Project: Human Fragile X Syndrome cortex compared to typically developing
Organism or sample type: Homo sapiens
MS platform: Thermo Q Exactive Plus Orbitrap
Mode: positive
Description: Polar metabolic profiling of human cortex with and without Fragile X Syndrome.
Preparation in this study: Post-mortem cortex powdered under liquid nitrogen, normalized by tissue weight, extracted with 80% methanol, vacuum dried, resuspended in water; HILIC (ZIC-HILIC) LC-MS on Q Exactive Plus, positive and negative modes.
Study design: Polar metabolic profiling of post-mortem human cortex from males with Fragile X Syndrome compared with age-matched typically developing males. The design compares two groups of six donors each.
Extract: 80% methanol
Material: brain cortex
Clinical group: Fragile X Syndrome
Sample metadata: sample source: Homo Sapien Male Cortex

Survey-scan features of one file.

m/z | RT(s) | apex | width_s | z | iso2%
622.306 | 104 | 9.2e4 | 23 | - | -
281.247 | 104 | 7.4e4 | 14 | - | -
316.285 | 104 | 5.4e4 | 10 | - | -
527.317 | 105 | 2.0e5 | 32 | - | -
520.340 | 105 | 1.8e5 | 27 | - | -
545.343 | 105 | 1.5e5 | 30 | - | -
345.274 | 105 | 1.3e5 | 14 | - | -
335.185 | 105 | 1.1e5 | 17 | - | -
244.227 | 105 | 1.0e5 | 24 | - | -
279.232 | 105 | 9.7e4 | 13 | - | -
380.228 | 105 | 9.6e4 | 12 | - | -
400.280 | 105 | 6.8e4 | 7 | - | -
454.292 | 106 | 4.1e5 | 26 | 1 | -
525.375 | 106 | 3.8e5 | 33 | - | -
290.142 | 106 | 2.7e5 | 12 | - | -
266.139 | 106 | 2.6e5 | 22 | - | -
525.301 | 106 | 2.3e5 | 24 | - | -
232.136 | 106 | 1.9e5 | 10 | - | -
147.080 | 106 | 1.8e5 | 29 | - | -
236.113 | 106 | 1.5e5 | 13 | - | -
233.190 | 106 | 1.4e5 | 26 | - | -
267.195 | 106 | 1.1e5 | 19 | - | -
297.242 | 106 | 1.0e5 | 16 | - | -
947.523 | 106 | 1.0e5 | 11 | - | -
320.131 | 106 | 1.0e5 | 11 | - | -
351.180 | 106 | 1.0e5 | 19 | - | -
175.148 | 106 | 9.3e4 | 12 | - | -
496.302 | 106 | 9.2e4 | 22 | - | -
251.200 | 106 | 8.3e4 | 13 | - | -
498.283 | 106 | 8.0e4 | 9 | - | -
604.296 | 106 | 7.7e4 | 16 | - | -
177.055 | 106 | 7.6e4 | 14 | - | -
503.296 | 106 | 6.7e4 | 16 | - | -
271.227 | 106 | 5.6e4 | 14 | - | -
184.073 | 108 | 5.2e5 | 33 | - | -
246.116 | 108 | 5.0e5 | 10 | - | -
480.308 | 108 | 4.1e5 | 27 | - | -
573.303 | 108 | 3.2e5 | 24 | - | -
621.303 | 108 | 2.8e5 | 24 | - | -
274.165 | 108 | 2.3e5 | 14 | - | -
292.202 | 108 | 2.1e5 | 17 | - | -
759.637 | 108 | 2.0e5 | 33 | 1 | -
599.319 | 108 | 1.9e5 | 29 | - | -
159.065 | 108 | 1.6e5 | 14 | - | -
269.211 | 108 | 1.6e5 | 22 | - | -
568.340 | 108 | 1.3e5 | 32 | - | -
205.159 | 108 | 1.3e5 | 22 | - | -
221.117 | 108 | 1.2e5 | 22 | - | -
269.174 | 108 | 1.2e5 | 17 | - | -
509.155 | 108 | 1.1e5 | 10 | - | -
510.355 | 108 | 1.0e5 | 27 | - | -
295.226 | 108 | 1.0e5 | 16 | - | -
288.180 | 108 | 9.3e4 | 12 | - | -
603.340 | 108 | 9.0e4 | 20 | - | -
300.217 | 108 | 7.8e4 | 6 | - | -
195.102 | 109 | 5.5e5 | 14 | - | -
544.340 | 109 | 4.7e5 | 30 | - | -
167.070 | 109 | 3.8e5 | 17 | - | -
320.207 | 109 | 2.8e5 | 16 | - | -
218.121 | 109 | 2.3e5 | 12 | - | -
151.148 | 109 | 2.0e5 | 12 | - | -
209.154 | 109 | 1.6e5 | 17 | - | -
267.159 | 109 | 1.5e5 | 19 | - | -
221.153 | 109 | 1.5e5 | 17 | - | -
179.143 | 109 | 1.4e5 | 16 | - | -
217.107 | 109 | 1.4e5 | 14 | - | -
582.312 | 109 | 1.3e5 | 27 | - | -
438.297 | 109 | 1.3e5 | 23 | - | -
269.138 | 109 | 1.3e5 | 16 | - | -
239.164 | 109 | 1.2e5 | 17 | - | -
167.143 | 109 | 1.2e5 | 12 | - | -
483.328 | 109 | 1.2e5 | 30 | - | -
318.191 | 109 | 1.2e5 | 19 | - | -
251.164 | 109 | 1.1e5 | 23 | - | -
248.128 | 109 | 1.1e5 | 16 | - | -
332.207 | 109 | 1.0e5 | 12 | - | -
203.107 | 109 | 9.6e4 | 13 | - | -
322.186 | 109 | 8.7e4 | 10 | - | -
237.185 | 109 | 8.1e4 | 12 | - | -
193.159 | 109 | 7.9e4 | 9 | - | -
155.070 | 109 | 7.7e4 | 22 | - | -
623.316 | 109 | 7.5e4 | 29 | - | -
177.091 | 109 | 7.1e4 | 16 | - | -
521.343 | 109 | 7.1e4 | 12 | - | -
311.185 | 109 | 6.8e4 | 16 | - | -
272.131 | 111 | 4.5e5 | 9 | - | -
235.133 | 111 | 3.9e5 | 17 | 1 | -
258.116 | 111 | 3.9e5 | 17 | - | -
408.162 | 111 | 3.4e5 | 12 | - | -
125.096 | 111 | 2.9e5 | 20 | - | -
193.122 | 111 | 2.9e5 | 22 | - | -
127.076 | 111 | 2.9e5 | 20 | - | -
133.101 | 111 | 2.9e5 | 19 | - | -
149.096 | 111 | 2.9e5 | 24 | - | -
211.133 | 111 | 2.8e5 | 19 | - | -
260.131 | 111 | 2.8e5 | 14 | - | -
237.148 | 111 | 2.8e5 | 14 | - | -
331.204 | 111 | 2.4e5 | 12 | - | -
175.112 | 111 | 2.4e5 | 16 | - | -
149.060 | 111 | 2.2e5 | 14 | - | -
